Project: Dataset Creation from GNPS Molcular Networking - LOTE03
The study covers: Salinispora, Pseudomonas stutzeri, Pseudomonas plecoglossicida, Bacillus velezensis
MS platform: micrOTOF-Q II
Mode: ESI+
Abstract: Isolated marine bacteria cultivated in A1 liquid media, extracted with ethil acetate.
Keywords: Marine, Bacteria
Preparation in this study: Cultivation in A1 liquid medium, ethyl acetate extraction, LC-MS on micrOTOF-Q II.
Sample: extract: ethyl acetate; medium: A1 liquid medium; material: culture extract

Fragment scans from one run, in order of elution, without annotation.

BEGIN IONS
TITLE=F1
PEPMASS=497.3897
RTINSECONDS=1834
133.0815 209
270.3087 91
283.1729 559
285.2801 267
291.2303 611
329.3005 88
425.3368 81
435.3707 79
443.3489 170
479.3910 999
480.3929 314
494.5650 837
495.3344 103
495.5677 866
END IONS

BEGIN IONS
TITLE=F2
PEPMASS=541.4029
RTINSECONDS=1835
283.2579 147
285.2744 180
291.2310 466
305.2649 100
327.1984 888
328.2006 222
329.2980 165
330.3128 143
335.2536 231
522.5227 328
523.4247 999
524.4211 371
538.5944 98
539.3341 107
END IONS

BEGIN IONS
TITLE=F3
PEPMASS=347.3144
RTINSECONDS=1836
97.0640 999
103.0420 339
107.0358 378
109.0028 339
129.0783 397
260.1483 427
281.2270 349
287.1910 368
299.2915 310
304.1426 368
318.1894 310
328.2310 465
329.2384 727
345.3199 349
END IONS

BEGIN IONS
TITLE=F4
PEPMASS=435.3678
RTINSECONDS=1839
105.0649 412
107.0818 370
278.2195 710
296.2273 287
365.3081 492
366.3093 999
375.3167 495
385.3163 376
399.3206 303
400.3182 456
417.3441 362
419.3530 470
433.3401 515
433.4431 434
END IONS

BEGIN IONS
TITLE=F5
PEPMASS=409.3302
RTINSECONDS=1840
95.0766 7
107.0662 8
133.0846 36
195.1073 7
261.2148 13
285.2753 35
347.3060 7
363.2604 6
391.3383 390
392.3410 91
393.3411 35
407.2424 7
407.3620 7
409.3252 999
END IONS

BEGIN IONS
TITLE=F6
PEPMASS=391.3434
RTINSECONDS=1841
149.0199 448
230.7675 401
267.2594 560
305.3546 430
306.1420 401
329.3050 392
344.3040 439
347.2486 467
362.1323 401
373.2634 486
373.3481 467
375.3377 598
376.1863 392
389.2736 999
END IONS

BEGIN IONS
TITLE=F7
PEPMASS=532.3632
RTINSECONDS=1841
91.0476 999
92.0497 68
117.0668 75
119.0752 79
121.0655 113
163.0757 582
271.1483 168
291.2303 503
292.2314 151
389.1933 321
390.1968 72
397.2972 85
530.4636 108
532.3623 593
END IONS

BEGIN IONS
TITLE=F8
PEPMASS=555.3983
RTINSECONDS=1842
105.0666 62
121.0624 92
133.0861 70
261.2178 67
281.1730 110
291.2306 999
292.2332 43
301.2493 43
305.2446 132
309.2757 233
310.2763 56
325.2029 44
349.2737 222
541.4071 276
END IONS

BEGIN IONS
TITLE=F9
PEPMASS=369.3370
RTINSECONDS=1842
98.1054 166
105.0615 240
107.0898 162
109.0932 435
115.0639 155
123.1158 181
250.7679 184
281.2537 339
299.2571 218
309.1927 162
320.2839 188
324.3326 999
353.2639 369
367.2367 465
END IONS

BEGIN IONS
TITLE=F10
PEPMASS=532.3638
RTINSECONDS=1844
91.0479 999
92.0510 104
121.0646 166
163.0766 945
164.0782 96
271.1522 184
291.2301 412
295.1619 74
309.2754 339
310.2786 75
389.1954 356
390.2000 68
397.2895 111
532.3672 565
END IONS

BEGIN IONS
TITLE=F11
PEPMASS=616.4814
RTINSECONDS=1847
101.0561 312
107.0786 173
261.2242 203
291.2264 202
305.2448 275
311.1824 196
325.1951 459
349.2807 387
407.3148 197
465.3527 273
599.4495 999
600.4451 397
613.4787 208
614.4798 290
END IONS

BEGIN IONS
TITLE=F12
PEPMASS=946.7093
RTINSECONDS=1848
134.0653 325
251.7334 358
267.1450 350
299.1626 466
389.1483 333
476.3578 341
549.4839 408
565.3924 358
600.4235 408
714.5122 333
914.5945 341
931.6932 450
933.6033 341
946.7168 999
END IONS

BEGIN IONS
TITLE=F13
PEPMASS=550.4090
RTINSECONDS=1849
279.1690 62
283.2591 999
284.2734 79
295.2686 138
298.3391 69
305.2535 67
341.2722 69
381.2221 59
415.2437 64
424.2992 59
533.4102 60
537.4245 66
547.4856 159
548.5016 95
END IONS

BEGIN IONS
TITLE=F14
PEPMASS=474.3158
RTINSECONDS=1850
105.0663 76
109.0981 43
250.0609 37
306.1254 91
362.1867 999
363.1944 152
365.2864 39
395.2979 91
418.2455 967
419.2500 188
420.2420 60
459.2881 75
472.3912 46
474.3169 317
END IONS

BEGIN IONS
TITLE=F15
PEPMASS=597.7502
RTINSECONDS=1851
117.0860 329
283.2566 999
291.2219 445
305.2473 463
309.1889 544
309.2799 642
313.2882 422
325.2311 358
335.2652 537
353.2184 539
357.3350 358
371.2167 333
581.4593 570
585.4316 591
END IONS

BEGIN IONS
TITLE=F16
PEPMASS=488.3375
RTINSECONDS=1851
91.0464 725
92.0502 87
105.0684 58
121.0639 80
163.0755 144
291.2311 162
306.1205 186
345.1634 170
346.1656 64
362.1875 384
418.2485 918
474.3062 999
474.4802 59
486.3761 60
END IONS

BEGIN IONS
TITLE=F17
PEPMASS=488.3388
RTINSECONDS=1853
91.0472 999
92.0486 75
105.0697 39
121.0587 91
163.0772 280
164.0793 44
291.2257 93
306.1290 66
345.1717 217
346.1746 46
362.1812 173
418.2521 434
474.3126 360
486.3842 51
END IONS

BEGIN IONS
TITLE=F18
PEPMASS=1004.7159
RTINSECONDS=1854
111.1029 16
117.0909 17
134.0910 16
291.2589 20
309.2764 999
310.0832 22
310.2806 296
311.2823 81
335.3018 27
381.2747 14
781.4721 15
911.7287 14
987.6978 39
1004.7073 484
END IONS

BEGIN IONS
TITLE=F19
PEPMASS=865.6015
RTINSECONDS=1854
95.0626 395
271.0851 319
307.2279 548
309.2854 999
313.2939 389
320.2253 340
328.7798 305
333.2148 569
352.2843 381
379.2081 395
440.7490 340
494.2794 381
597.3864 375
634.3862 312
END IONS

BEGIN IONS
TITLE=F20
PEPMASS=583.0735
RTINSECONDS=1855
107.0736 142
117.0924 161
133.0795 346
309.1865 166
313.3011 483
353.2153 204
357.3354 185
371.2360 199
372.2302 166
397.2389 188
547.3488 146
580.3784 161
580.5759 244
581.3484 999
END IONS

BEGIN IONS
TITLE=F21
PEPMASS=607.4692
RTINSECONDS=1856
117.0884 202
283.2640 999
284.2667 229
291.2193 211
292.2113 80
299.0566 129
349.2519 165
351.3028 143
352.2995 83
355.0703 498
356.0769 89
407.3003 153
465.3456 188
604.4665 76
END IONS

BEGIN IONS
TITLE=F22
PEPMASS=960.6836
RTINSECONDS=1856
133.0761 30
309.2782 999
310.2743 695
311.2963 62
336.2838 21
338.3074 27
378.7375 24
412.3909 22
454.8773 19
489.3205 25
757.5618 21
944.6694 60
945.6563 47
960.6731 139
END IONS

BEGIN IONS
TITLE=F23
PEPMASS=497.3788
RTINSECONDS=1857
105.0641 96
106.0903 88
107.0704 126
283.1764 233
291.2276 305
305.2462 237
306.2490 174
453.3275 90
460.3452 120
482.4200 125
494.3112 99
494.5588 678
495.3289 274
495.5637 999
END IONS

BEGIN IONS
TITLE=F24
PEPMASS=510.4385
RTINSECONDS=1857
283.1676 21
284.3362 31
301.2684 94
302.2779 26
305.2454 215
309.2764 21
357.2168 18
371.2383 38
493.4207 27
494.4202 22
497.3716 33
507.4506 22
508.3452 21
508.5774 999
END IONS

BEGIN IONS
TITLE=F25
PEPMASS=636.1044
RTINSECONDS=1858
109.0984 145
283.2602 140
291.2249 144
297.2725 211
309.2737 333
311.3218 205
339.3241 320
369.3721 241
377.3028 220
617.4255 213
618.4311 144
619.5392 192
633.5146 144
634.4387 999
END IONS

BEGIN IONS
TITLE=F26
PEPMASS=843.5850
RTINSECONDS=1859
101.0558 481
117.0866 999
133.0926 838
283.2607 493
284.2843 432
296.6776 475
313.2990 752
357.3282 814
363.7919 462
386.3146 641
415.2434 604
441.2450 493
836.0518 616
836.5336 475
END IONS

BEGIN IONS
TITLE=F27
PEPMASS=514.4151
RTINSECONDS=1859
105.0662 32
107.0535 41
121.0601 52
261.2186 30
281.1749 29
301.2557 33
305.2465 999
306.2489 210
315.1761 48
363.2886 36
371.2416 212
372.2474 45
497.3810 113
498.3830 29
END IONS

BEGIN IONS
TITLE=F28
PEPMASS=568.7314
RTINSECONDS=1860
109.0920 206
264.2659 370
282.2759 195
283.1746 191
301.2815 281
305.2469 442
309.1912 266
313.3246 360
353.2190 357
371.2225 482
415.2768 200
548.5372 185
555.4091 200
566.6100 999
END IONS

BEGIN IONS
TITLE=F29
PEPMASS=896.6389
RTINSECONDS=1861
285.2477 108
286.2615 149
299.2586 707
300.2584 708
301.2682 166
313.2769 509
314.2780 705
327.3006 201
328.2916 252
537.4774 467
538.4891 999
539.4895 695
556.5133 221
557.5073 210
END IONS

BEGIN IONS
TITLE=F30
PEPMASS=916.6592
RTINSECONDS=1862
101.0521 96
133.0909 131
253.1513 80
304.1821 80
309.2782 935
310.2799 999
311.2970 459
360.1287 78
443.3710 73
446.2811 76
527.3470 75
617.4116 83
711.1498 81
902.6484 78
END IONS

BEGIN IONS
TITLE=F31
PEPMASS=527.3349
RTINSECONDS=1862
103.0467 113
121.0974 105
133.0962 157
291.2322 341
300.3415 175
327.1995 405
339.2741 98
459.2623 109
509.4030 113
510.3867 97
511.3745 96
524.5998 999
525.3752 270
525.4891 231
END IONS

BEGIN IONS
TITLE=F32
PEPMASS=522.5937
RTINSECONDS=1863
270.3131 39
271.3058 8
296.3210 6
298.3442 36
299.3463 8
503.3181 5
519.3620 19
520.3712 117
520.5652 31
522.5935 999
END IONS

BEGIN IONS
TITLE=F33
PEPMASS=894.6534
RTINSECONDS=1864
95.0798 37
97.0233 70
285.2424 128
286.2487 40
299.2552 961
300.2602 168
313.2689 964
314.2736 207
327.2892 156
537.4846 999
538.4890 414
539.4844 67
555.4928 348
556.4968 143
END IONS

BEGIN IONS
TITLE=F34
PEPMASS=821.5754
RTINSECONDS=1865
117.0932 308
133.0821 673
309.1909 371
313.3137 918
320.2677 306
341.7761 308
342.2826 223
353.2132 250
357.3424 308
364.2852 413
813.0723 331
813.5552 999
814.0641 442
814.5699 217
END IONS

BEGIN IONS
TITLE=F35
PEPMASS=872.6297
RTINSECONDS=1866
95.0772 70
133.0785 37
309.2773 999
310.2772 758
311.2768 203
312.2864 54
335.2923 80
353.2339 49
423.2967 48
593.4435 51
603.5491 47
856.6230 134
857.5925 63
872.6297 69
END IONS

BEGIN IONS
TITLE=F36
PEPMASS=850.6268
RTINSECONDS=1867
121.0674 150
261.2198 161
291.2307 187
335.2640 177
477.3514 163
525.3757 328
526.3657 618
527.3988 253
583.4125 270
584.4285 163
585.4119 130
834.6097 144
835.5817 171
850.6249 999
END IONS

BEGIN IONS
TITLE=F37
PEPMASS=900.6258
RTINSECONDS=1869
133.0860 999
150.0468 417
279.1978 472
285.1671 384
298.1693 472
310.1788 494
347.0970 461
384.4571 439
437.2426 406
448.3567 549
501.3629 395
633.5027 384
645.3414 582
646.3856 571
END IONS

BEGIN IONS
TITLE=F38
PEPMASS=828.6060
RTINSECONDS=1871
121.0937 21
133.0808 19
309.2753 999
310.1496 22
310.2787 434
311.2838 84
349.2631 24
353.2925 19
415.2653 19
441.3379 31
811.5640 68
812.5768 138
813.5894 54
828.6024 357
END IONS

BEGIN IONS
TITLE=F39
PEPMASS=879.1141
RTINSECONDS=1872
111.1194 666
112.1206 634
134.0819 777
299.2560 904
331.2353 777
337.3157 634
338.0926 682
353.2167 729
369.3337 999
437.0720 650
579.2322 761
816.4382 682
818.4681 698
862.4777 714
END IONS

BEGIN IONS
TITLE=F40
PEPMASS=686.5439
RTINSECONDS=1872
133.0829 41
291.2265 32
309.1938 51
311.1985 42
371.2251 54
429.0802 43
459.2808 408
460.2784 97
581.4517 33
669.5090 313
670.5122 190
671.5063 52
684.5174 77
686.5392 999
END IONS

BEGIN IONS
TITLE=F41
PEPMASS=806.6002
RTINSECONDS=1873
261.2174 73
305.2471 128
355.2038 66
399.2278 84
481.3476 96
482.3595 83
539.3932 248
540.3965 136
541.3941 72
597.4396 56
789.5609 96
790.5784 75
791.5547 59
806.5916 999
END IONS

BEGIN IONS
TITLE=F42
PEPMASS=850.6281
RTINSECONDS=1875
121.0602 137
291.2269 571
292.2385 236
305.2367 195
525.3759 593
526.3710 999
527.3674 201
583.4169 146
584.4309 380
585.3973 190
642.4579 184
834.5923 433
835.5984 225
850.6186 935
END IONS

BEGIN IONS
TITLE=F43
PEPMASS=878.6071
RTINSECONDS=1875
113.0484 583
295.7222 464
299.2507 975
311.3424 616
333.2544 431
368.3350 384
369.3668 999
426.3179 408
428.4304 599
493.4586 431
523.3252 392
523.4534 464
529.3455 456
541.4933 480
END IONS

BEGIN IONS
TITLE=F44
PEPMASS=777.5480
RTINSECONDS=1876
133.0819 160
295.6845 98
313.3086 260
317.7029 91
341.7717 191
342.2800 102
353.2195 102
357.3335 193
363.7840 153
364.2820 97
769.0268 236
769.5366 257
770.0325 162
777.5449 999
END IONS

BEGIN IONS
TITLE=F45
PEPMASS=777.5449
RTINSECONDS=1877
117.0905 80
133.0854 260
295.6930 89
309.1899 85
313.3073 290
341.7813 120
357.3316 214
363.7904 106
364.2794 98
385.8086 85
769.0335 223
769.5305 381
770.0420 197
777.5443 999
END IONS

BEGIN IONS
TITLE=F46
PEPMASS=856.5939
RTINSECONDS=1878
111.1137 400
133.0976 389
273.6937 353
296.1956 374
311.2946 630
312.2946 451
339.3237 656
341.3128 394
383.3469 999
427.3717 497
443.3244 379
777.5711 553
848.5713 599
849.5731 400
END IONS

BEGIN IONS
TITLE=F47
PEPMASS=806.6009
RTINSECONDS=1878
261.2265 60
305.2466 111
313.1921 58
335.2596 63
337.1924 46
355.2113 110
399.2518 47
481.3450 155
482.3514 120
539.3932 197
540.3988 105
789.5809 105
790.5574 146
806.5956 999
END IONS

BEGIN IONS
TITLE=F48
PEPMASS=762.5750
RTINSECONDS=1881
261.2184 64
291.2251 36
305.2412 44
311.1815 74
349.2659 62
355.2123 75
437.3221 65
495.3690 260
496.3653 87
553.4080 80
745.5435 97
746.5439 70
760.5658 73
762.5661 999
END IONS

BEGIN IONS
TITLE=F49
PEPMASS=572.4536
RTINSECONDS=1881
101.0579 57
119.0464 36
121.0669 43
281.1766 134
301.2492 39
305.2466 999
306.2534 207
363.2848 92
371.2261 35
415.2667 31
485.3414 38
555.4239 238
556.4370 71
570.4581 55
END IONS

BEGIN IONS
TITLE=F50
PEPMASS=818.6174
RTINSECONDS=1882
133.0857 34
299.2926 80
300.3066 47
309.1873 44
343.3235 38
353.2218 50
369.3765 33
486.3150 31
591.3217 44
758.5480 33
801.5900 194
802.5924 265
803.5804 75
818.6168 999
END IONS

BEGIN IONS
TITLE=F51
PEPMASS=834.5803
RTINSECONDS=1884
113.0550 150
133.0795 192
265.1618 144
309.1827 200
339.3278 258
353.2270 144
354.7844 218
376.8044 153
383.3534 212
826.0773 275
826.5627 236
827.0672 275
827.5454 193
834.5875 999
END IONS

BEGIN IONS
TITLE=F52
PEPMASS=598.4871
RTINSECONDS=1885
283.1638 73
291.2175 98
313.2739 77
325.2739 104
343.3360 63
371.2284 999
372.2316 183
411.3591 168
415.2469 63
563.4971 96
581.4595 461
582.4568 277
583.4363 78
598.4819 298
END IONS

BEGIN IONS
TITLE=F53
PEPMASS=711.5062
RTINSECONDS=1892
117.0870 134
133.0858 287
283.2604 135
295.6909 138
309.1898 138
313.3085 324
341.7742 240
353.2141 149
357.3350 265
363.7866 153
702.9913 402
703.4915 306
703.9982 205
711.5052 999
END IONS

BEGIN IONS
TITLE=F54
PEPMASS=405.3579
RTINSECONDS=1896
95.0794 136
99.0259 133
111.0731 124
112.0003 133
123.0684 133
280.1568 124
282.2524 141
283.2707 999
284.2615 180
299.2611 209
350.3001 153
386.3796 124
388.2914 144
389.2761 124
END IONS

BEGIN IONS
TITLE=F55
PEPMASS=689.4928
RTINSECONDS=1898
117.0852 207
133.0841 657
265.1613 262
313.3084 548
341.7768 407
357.3378 452
568.8478 201
669.5137 193
670.5075 308
680.9742 548
681.4851 369
686.5392 443
687.5412 651
689.4926 999
END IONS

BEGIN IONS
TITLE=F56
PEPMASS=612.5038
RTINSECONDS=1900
287.2504 304
291.2295 999
301.2706 353
309.2781 332
310.2795 378
349.2720 722
355.0702 184
403.3398 205
415.2545 232
473.3053 240
595.4764 409
597.4706 189
599.4455 718
612.5081 482
END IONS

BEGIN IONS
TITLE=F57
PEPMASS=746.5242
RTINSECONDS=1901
133.0843 202
274.1625 130
309.1879 170
317.6999 142
339.3222 219
376.8007 134
383.3499 218
481.3505 168
731.5301 180
732.5224 129
738.0134 356
738.5063 261
744.5617 210
746.5316 999
END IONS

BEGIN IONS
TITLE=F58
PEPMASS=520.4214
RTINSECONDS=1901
133.0840 11
268.2936 15
270.3153 96
296.3247 15
298.3433 140
299.3513 11
309.2779 999
310.2808 198
311.2867 23
503.3779 14
518.4521 12
END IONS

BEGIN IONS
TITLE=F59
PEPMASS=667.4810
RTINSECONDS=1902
117.0886 421
133.0834 732
283.2540 459
311.2907 324
313.3070 999
341.7762 316
357.3347 724
358.3388 280
363.7828 251
397.2448 329
658.9573 522
659.4672 393
665.4634 665
667.4742 745
END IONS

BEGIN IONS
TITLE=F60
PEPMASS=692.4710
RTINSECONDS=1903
117.0900 186
133.0867 365
295.6903 174
309.1940 192
313.3054 454
314.3159 160
319.7565 153
353.2177 216
357.3309 387
681.4796 388
689.4965 258
689.9846 434
690.5000 282
692.4727 999
END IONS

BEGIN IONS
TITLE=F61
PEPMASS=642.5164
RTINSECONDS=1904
101.0579 96
299.2912 144
300.2909 61
309.1972 46
343.3191 146
344.3226 45
353.2120 43
371.2271 52
415.2548 299
416.2602 71
625.4871 832
626.4877 394
627.4833 74
642.5126 999
END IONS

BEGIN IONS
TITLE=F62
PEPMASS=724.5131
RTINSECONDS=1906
133.0862 211
265.1638 96
295.6844 142
309.1926 131
311.3008 102
339.3227 212
354.7895 115
376.7979 121
383.3518 125
590.8642 120
715.9933 416
716.4990 307
716.9966 198
724.5141 999
END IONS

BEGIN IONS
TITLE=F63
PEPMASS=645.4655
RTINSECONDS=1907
117.0873 301
133.0852 940
265.1626 358
309.1902 486
313.3069 999
341.7691 396
357.3329 763
358.3425 288
397.2377 416
626.4921 314
636.9437 291
642.5125 444
643.5165 381
645.4666 642
END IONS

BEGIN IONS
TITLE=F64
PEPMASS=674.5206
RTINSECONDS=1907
267.1696 84
291.2210 97
305.2427 149
311.1790 107
325.1988 186
349.2735 263
359.2841 76
407.3078 111
465.3587 280
466.3554 174
523.3903 81
657.4923 464
658.4897 173
674.5110 999
END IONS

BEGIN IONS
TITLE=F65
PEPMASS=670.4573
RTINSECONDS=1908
117.0880 358
133.0840 999
283.2573 323
309.1900 463
311.2888 307
313.3116 654
314.3068 405
341.7759 308
353.2188 320
357.3333 727
358.3293 310
659.4623 535
667.9764 615
668.5994 590
END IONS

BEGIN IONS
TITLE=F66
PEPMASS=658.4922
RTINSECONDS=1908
117.0877 199
121.0611 171
267.1608 223
291.2197 242
311.1838 224
325.2057 168
335.2576 491
393.2856 223
451.3397 199
459.2774 222
517.3376 369
643.4825 999
644.4838 258
656.5108 226
END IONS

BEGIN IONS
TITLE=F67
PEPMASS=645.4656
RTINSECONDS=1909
117.0850 359
133.0858 944
265.1614 407
309.1893 552
313.3100 999
341.7753 267
353.2178 467
357.3354 616
358.3353 242
397.2421 250
524.8212 284
636.9474 432
637.4540 376
645.4700 395
END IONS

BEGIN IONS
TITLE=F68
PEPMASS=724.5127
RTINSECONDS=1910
111.1152 93
133.0835 245
265.1635 92
295.6896 145
309.1942 95
339.3230 150
353.2162 86
376.7920 100
383.3510 163
590.8588 108
716.0020 355
716.4932 382
717.0075 137
724.5102 999
END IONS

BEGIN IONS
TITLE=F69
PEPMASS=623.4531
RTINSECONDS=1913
117.0867 347
133.0849 837
265.1658 340
309.1905 500
311.2454 267
313.3091 999
341.7676 258
353.2156 615
357.3312 844
397.2338 393
494.3023 266
503.3126 250
621.4348 589
623.4540 327
END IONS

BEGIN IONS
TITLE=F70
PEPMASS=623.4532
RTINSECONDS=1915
117.0879 209
133.0845 773
265.1673 263
283.1760 186
309.1896 437
313.3075 999
314.3122 218
341.7730 223
353.2119 400
357.3335 718
397.2416 336
502.8073 221
614.9257 187
623.4569 187
END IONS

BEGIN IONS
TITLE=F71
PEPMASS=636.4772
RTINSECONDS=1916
117.0882 464
133.0877 210
283.2561 538
291.2169 691
309.2646 223
311.3025 485
349.2526 799
369.3631 269
407.2969 999
465.3521 455
523.3790 270
540.3994 201
617.4190 254
634.4457 230
END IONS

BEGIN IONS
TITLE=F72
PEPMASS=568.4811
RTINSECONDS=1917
301.2710 999
302.2755 198
303.2756 51
305.2467 113
310.2821 42
319.2763 44
359.3152 196
360.2961 43
371.2225 111
429.2837 59
551.4495 192
552.4513 104
555.4207 57
566.6030 46
END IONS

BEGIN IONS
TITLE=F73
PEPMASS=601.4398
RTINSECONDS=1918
133.0831 573
265.1602 290
269.2814 170
309.1877 498
313.3061 999
314.3055 209
327.2090 181
353.2162 616
357.3348 674
397.2411 294
441.2701 289
472.2877 165
503.3062 190
599.4482 158
END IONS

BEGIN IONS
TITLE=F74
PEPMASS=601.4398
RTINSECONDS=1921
117.0848 346
133.0846 808
265.1632 383
283.1748 195
309.1960 431
313.3094 999
314.3189 167
327.2045 172
353.2155 515
357.3369 835
397.2444 451
441.2672 227
547.3334 192
591.3641 201
END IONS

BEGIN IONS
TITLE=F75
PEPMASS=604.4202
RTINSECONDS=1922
117.0856 439
133.0823 999
291.2261 201
309.1923 365
313.3085 869
314.3110 423
335.2573 235
353.2175 321
354.2194 206
357.3363 548
358.3437 237
397.2448 277
441.2695 192
604.4171 455
END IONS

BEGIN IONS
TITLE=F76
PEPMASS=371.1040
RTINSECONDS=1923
93.0620 134
107.0663 76
109.1098 73
283.2511 172
285.0193 69
327.2109 86
352.2661 81
353.2155 86
354.2551 81
355.0620 101
356.1945 73
368.4191 252
369.2412 232
369.4135 999
END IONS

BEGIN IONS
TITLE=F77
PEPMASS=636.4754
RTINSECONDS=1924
115.0788 225
117.0879 999
133.0839 219
265.1579 219
283.2564 270
291.2162 916
309.2212 229
311.3037 209
349.2584 713
350.2570 225
407.2953 849
425.3117 219
465.3409 658
523.3876 322
END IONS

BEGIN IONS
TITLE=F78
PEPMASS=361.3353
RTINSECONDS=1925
89.0499 465
104.0458 709
105.0295 662
106.0746 465
108.0451 581
116.0497 883
135.1003 465
261.1515 709
263.1103 488
290.1884 616
307.2858 465
344.3222 999
358.9662 558
359.2542 848
END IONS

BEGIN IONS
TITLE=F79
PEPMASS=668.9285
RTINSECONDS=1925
262.1197 271
270.7019 271
283.2633 999
287.2508 361
291.2278 234
311.2872 649
312.2989 312
353.2097 299
370.3832 210
397.2215 398
459.2756 531
527.4020 260
635.4918 212
653.5273 308
END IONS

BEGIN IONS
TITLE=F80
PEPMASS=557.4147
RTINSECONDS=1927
133.0786 205
265.1634 174
309.1894 387
311.2662 116
313.3011 350
353.2242 200
357.3296 304
371.2204 293
397.2520 261
459.2720 114
547.3308 260
554.5496 396
555.5420 314
557.4165 999
END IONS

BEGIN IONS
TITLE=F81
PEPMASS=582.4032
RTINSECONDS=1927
117.0859 284
133.0838 999
265.1609 295
309.1867 460
313.3076 785
314.3110 508
353.2155 425
357.3300 687
358.3381 302
371.2281 390
397.2431 466
459.2858 284
547.3356 256
566.5389 272
END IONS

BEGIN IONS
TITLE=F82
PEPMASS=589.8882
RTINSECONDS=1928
133.0823 994
269.1964 400
291.2277 860
295.2581 479
315.1742 534
319.2687 442
335.2563 534
357.3188 455
447.2619 622
570.4517 772
573.4094 999
574.3881 548
575.0934 395
587.5862 618
END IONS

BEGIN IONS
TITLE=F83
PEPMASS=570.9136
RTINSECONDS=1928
271.2476 180
301.2576 195
305.2455 999
306.2460 219
315.2801 233
363.2863 164
371.2206 592
429.2833 180
512.4366 290
551.4660 202
553.4384 246
555.4133 316
556.4173 203
568.4779 245
END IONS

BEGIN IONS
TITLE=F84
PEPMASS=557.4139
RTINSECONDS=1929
117.0893 232
133.0838 999
265.1666 212
283.1688 181
309.1878 305
313.3088 669
314.3070 214
353.2232 325
357.3289 494
397.2430 364
428.2522 141
459.2780 164
503.3078 229
547.3250 289
END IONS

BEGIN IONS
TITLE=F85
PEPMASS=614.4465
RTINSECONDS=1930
95.0765 464
133.0825 616
285.2737 815
291.2335 999
309.1915 919
329.2895 533
339.3246 820
371.2303 430
383.3455 880
415.2541 577
595.4684 561
596.4682 431
599.4426 482
612.4984 529
END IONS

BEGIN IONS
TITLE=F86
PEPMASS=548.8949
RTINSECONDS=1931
250.1434 94
279.1558 90
284.2867 83
295.3152 90
297.2760 999
298.3470 439
328.1962 81
373.2255 121
403.2272 330
416.9016 83
473.2554 83
501.4149 83
529.3766 99
546.4532 207
END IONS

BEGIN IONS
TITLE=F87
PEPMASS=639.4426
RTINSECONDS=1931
109.0963 406
111.1163 309
117.0877 999
133.0837 596
265.1695 377
291.2186 590
309.1869 657
339.3274 733
349.2645 403
353.2196 363
371.2335 351
383.3532 736
407.2980 461
441.2701 306
END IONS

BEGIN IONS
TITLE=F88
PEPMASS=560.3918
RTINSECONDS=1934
91.0489 162
133.0914 257
291.2301 999
292.2356 158
309.1875 239
309.2670 120
313.3040 469
353.2122 145
356.2455 108
357.3285 360
397.2397 233
503.3033 124
547.3432 148
558.4950 182
END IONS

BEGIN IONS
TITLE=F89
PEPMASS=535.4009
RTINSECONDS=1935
117.0875 401
133.0825 735
265.1664 301
284.3260 253
309.1899 421
313.3026 999
327.2003 234
353.2169 447
357.3310 484
397.2383 443
415.2508 337
419.3789 244
503.3044 660
533.3963 357
END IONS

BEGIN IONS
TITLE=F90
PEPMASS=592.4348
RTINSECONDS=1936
95.0786 529
111.1126 437
133.0855 999
265.1684 259
283.1677 348
309.1851 830
339.3231 632
353.2147 782
371.2276 304
383.3491 532
397.2442 668
441.2740 263
485.2982 295
503.2941 254
END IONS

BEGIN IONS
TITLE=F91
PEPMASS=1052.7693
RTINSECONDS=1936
117.0840 125
133.0846 44
159.1057 35
309.1975 43
311.1928 36
313.3270 40
351.2915 62
369.3704 90
398.3500 37
482.5100 40
506.1580 51
573.4075 36
1035.7656 65
1052.7682 999
END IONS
